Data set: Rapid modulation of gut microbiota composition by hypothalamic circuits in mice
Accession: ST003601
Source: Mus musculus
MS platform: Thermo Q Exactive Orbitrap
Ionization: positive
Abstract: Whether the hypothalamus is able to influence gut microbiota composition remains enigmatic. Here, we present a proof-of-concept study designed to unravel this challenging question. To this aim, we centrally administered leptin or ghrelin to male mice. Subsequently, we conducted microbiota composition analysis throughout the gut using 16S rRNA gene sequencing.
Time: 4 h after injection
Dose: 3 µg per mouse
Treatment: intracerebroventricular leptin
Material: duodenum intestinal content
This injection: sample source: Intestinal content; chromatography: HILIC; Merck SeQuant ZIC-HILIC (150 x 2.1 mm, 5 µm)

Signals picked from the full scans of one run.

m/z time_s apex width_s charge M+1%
88.0757 1480 7.9e5 164 - -
225.2072 1480 1.0e5 74 - -
114.0733 1496 3.2e4 106 - -
144.9821 1499 1.5e6 84 - -
82.0481 1499 6.5e5 32 - -
94.0525 1499 3.4e5 32 - -
110.0600 1499 8.4e4 26 - -
95.0634 1499 4.3e4 42 - -
168.1131 1499 2.8e4 74 - -
369.2631 1499 2.8e4 84 - -
85.0761 1499 2.7e4 174 - -
158.1539 1499 2.7e4 32 - -
202.1801 1503 2.5e4 55 - -
79.9898 1509 4.6e5 23 - -
239.1488 1509 2.6e4 39 - -
116.0706 1515 1.5e6 19 - -
104.0706 1519 1.4e6 61 - -
83.0399 1519 1.3e5 13 - -
192.0767 1519 3.8e4 206 - -
109.0760 1519 2.8e4 260 - -
195.0055 1519 2.6e4 100 - -
114.0623 1522 1.2e5 173 - -
215.1388 1522 8.6e4 16 - -
144.1383 1522 2.9e4 148 - -
112.0393 1525 2.5e4 64 - -
74.0965 1528 1.5e6 26 - -
110.0600 1528 7.4e4 129 - -
81.0648 1528 4.7e4 55 - -
267.9625 1528 3.9e4 328 - -
373.3137 1528 2.8e4 96 - -
174.1124 1528 2.7e4 42 - -
362.8989 1528 2.5e4 55 - -
224.0115 1532 1.3e5 225 - -
183.9888 1532 6.8e4 177 - -
105.9535 1532 2.6e4 171 - -
257.9337 1535 4.5e4 180 - -
132.0032 1535 2.7e4 77 - -
299.1825 1535 2.4e4 58 - -
104.0706 1538 1.3e6 71 - -
141.1134 1538 3.9e5 58 - -
201.9909 1538 8.6e4 228 - -
121.0840 1538 3.3e4 119 - -
503.5010 1538 3.2e4 103 - -
441.3398 1538 2.9e4 90 - -
129.1046 1538 2.8e4 29 - -
126.1025 1538 2.5e4 68 - -
196.1080 1538 2.4e4 67 - -
283.1034 1544 3.6e4 626 - -
230.1861 1544 2.7e4 70 - -
376.3412 1548 3.1e4 58 - -
107.9668 1551 1.5e6 148 - -
82.0481 1551 7.4e5 39 - -
130.1590 1551 7.4e5 71 - -
180.9897 1551 8.9e4 218 - -
90.0941 1551 3.3e4 13 - -
131.1203 1551 3.1e4 100 - -
155.9739 1551 2.9e4 87 - -
180.0877 1551 2.6e4 180 - -
182.9851 1554 1.2e6 289 - -
141.9581 1554 7.8e4 186 - -
301.8847 1554 2.7e4 64 - -
227.9563 1554 2.5e4 19 - -
135.0791 1554 2.5e4 29 - -
79.9898 1564 5.0e5 48 - -
74.0601 1564 4.0e5 13 - -
425.3370 1564 6.7e4 298 - -
240.9435 1564 5.7e4 183 - -
506.4926 1567 2.7e4 29 - -
96.0574 1570 5.3e4 100 - -
118.0660 1570 3.0e4 35 - -
180.0217 1570 2.6e4 128 - -
215.9838 1570 2.4e4 48 - -
232.9886 1573 2.6e4 161 - -
79.9898 1577 4.4e5 13 - -
215.1389 1580 1.1e5 13 - -
229.1544 1580 8.3e4 19 - -
293.8956 1580 6.4e4 170 - -
213.1232 1580 5.0e4 38 - -
179.1178 1580 4.6e4 84 - -
199.9171 1580 4.5e4 161 - -
227.1389 1580 4.0e4 19 - -
252.8998 1580 3.4e4 196 - -
162.0582 1580 3.0e4 51 - -
198.0042 1580 2.9e4 106 - -
140.1070 1580 2.6e4 87 - -
124.0393 1580 2.6e4 299 - -
74.0965 1583 1.2e6 19 - -
83.0811 1593 1.7e5 19 - -
184.1080 1593 3.2e4 119 - -
127.0325 1593 3.1e4 321 - -
369.2629 1593 2.6e4 35 - -
158.9219 1593 2.5e4 38 - -
137.1073 1596 2.5e4 193 - -
82.0481 1602 7.5e5 16 - -
96.0637 1602 4.5e5 35 - -
212.1392 1602 2.8e4 51 - -
335.8795 1602 2.7e4 32 - -
74.0965 1605 1.1e6 32 - -
104.0706 1605 6.6e5 16 - -
79.9898 1605 4.7e5 51 - -
192.9444 1605 3.6e5 241 - -
61.0399 1605 3.1e5 13 - -
165.9254 1605 1.8e5 241 - -
277.9217 1605 8.7e4 215 - -
224.8921 1605 3.1e4 154 - -
393.2971 1605 2.6e4 26 - -
168.1131 1605 2.6e4 22 - -
241.0016 1609 1.6e5 238 - -
199.9752 1615 2.5e5 234 - -
82.0527 1615 7.2e4 148 - -
218.9810 1615 4.0e4 183 - -
191.9621 1615 3.3e4 250 - -
107.9668 1618 1.6e6 64 - -
82.0481 1618 8.3e5 19 - -
130.1590 1618 7.2e5 42 - -
61.0399 1618 3.1e5 32 - -
96.0574 1618 6.0e4 39 - -
95.0635 1618 5.8e4 138 - -
189.8883 1618 5.0e4 141 - -
125.9388 1618 4.5e4 259 - -
211.9518 1618 4.4e4 212 - -
90.0942 1618 4.0e4 48 - -
138.9064 1618 2.5e4 35 - -
226.1647 1618 2.4e4 71 - -
83.0712 1621 2.7e4 64 - -
114.0735 1621 2.5e4 32 - -
102.0913 1628 4.4e5 90 - -
167.9224 1628 6.8e4 128 - -
108.0682 1631 6.7e5 112 - -
76.0394 1631 6.3e5 23 - -
79.0291 1631 6.1e5 164 - -
172.9563 1631 2.1e5 240 - -
208.9183 1631 1.7e5 209 - -
106.0457 1631 1.2e5 642 - -
232.9116 1631 1.0e5 170 - -
250.9027 1631 7.6e4 190 - -
82.0527 1631 7.5e4 29 - -
138.9953 1631 6.7e4 225 - -
223.8839 1631 4.8e4 45 - -
307.8023 1631 3.2e4 135 - -
308.0907 1631 2.7e4 77 - -
74.0965 1634 1.0e6 13 - -
223.9882 1634 1.1e5 324 - -
181.0970 1634 3.4e4 189 - -
98.9188 1634 2.8e4 96 - -
130.0651 1634 2.4e4 35 - -
247.8468 1638 4.9e4 163 - -
191.8852 1638 3.2e4 122 - -
84.0807 1641 9.1e5 51 - -
74.0965 1644 1.0e6 13 - -
82.0481 1644 9.0e5 16 - -
148.9934 1644 7.9e5 225 - -
108.0682 1644 5.8e5 13 - -
88.0757 1644 4.9e5 13 - -
79.9898 1644 4.9e5 29 - -
96.0637 1644 4.7e5 26 - -
74.0601 1644 3.6e5 58 - -
213.9827 1644 2.6e5 218 - -
269.1071 1644 9.1e4 966 - -
181.8992 1644 7.3e4 205 - -
164.9673 1644 5.0e4 122 - -
266.8766 1644 4.7e4 186 - -
142.0611 1644 3.7e4 337 - -
250.9723 1644 3.5e4 138 - -
222.1341 1644 3.2e4 64 - -
91.0883 1644 3.0e4 221 - -
168.1131 1644 3.0e4 83 - -
636.5536 1644 2.6e4 55 - -
152.0540 1644 2.5e4 119 - -
116.0706 1647 1.5e6 32 - -
130.1590 1647 6.8e5 19 - -
72.0808 1647 4.2e5 32 - -
249.8438 1647 3.9e4 157 - -
80.0326 1647 3.2e4 154 - -
106.0685 1647 3.0e4 147 - -
216.1957 1647 2.8e4 282 - -
438.3207 1647 2.7e4 106 - -
124.0393 1647 2.6e4 26 - -
141.0480 1650 2.6e4 119 - -
132.0966 1650 2.5e4 26 - -
84.0606 1650 2.4e4 42 - -
88.0756 1654 4.6e5 16 - -
84.0442 1654 7.5e4 23 - -
95.0572 1654 6.0e4 183 - -
114.0335 1654 3.4e4 231 - -
134.9664 1654 3.1e4 235 - -
74.0965 1657 9.1e5 42 - -
66.0340 1657 2.4e5 67 - -
82.0526 1657 8.5e4 29 - -
130.1590 1660 6.5e5 45 - -
60.0447 1660 4.3e5 68 - -
108.0575 1660 1.2e5 250 - -
174.9533 1660 6.5e4 240 - -
158.1539 1660 3.3e4 256 - -
506.4926 1660 2.4e4 19 - -
228.1704 1660 2.4e4 52 - -
84.0807 1663 1.5e6 19 - -
108.0682 1663 6.2e5 32 - -
94.0525 1663 5.5e5 51 - -
67.0418 1663 4.2e5 35 - -
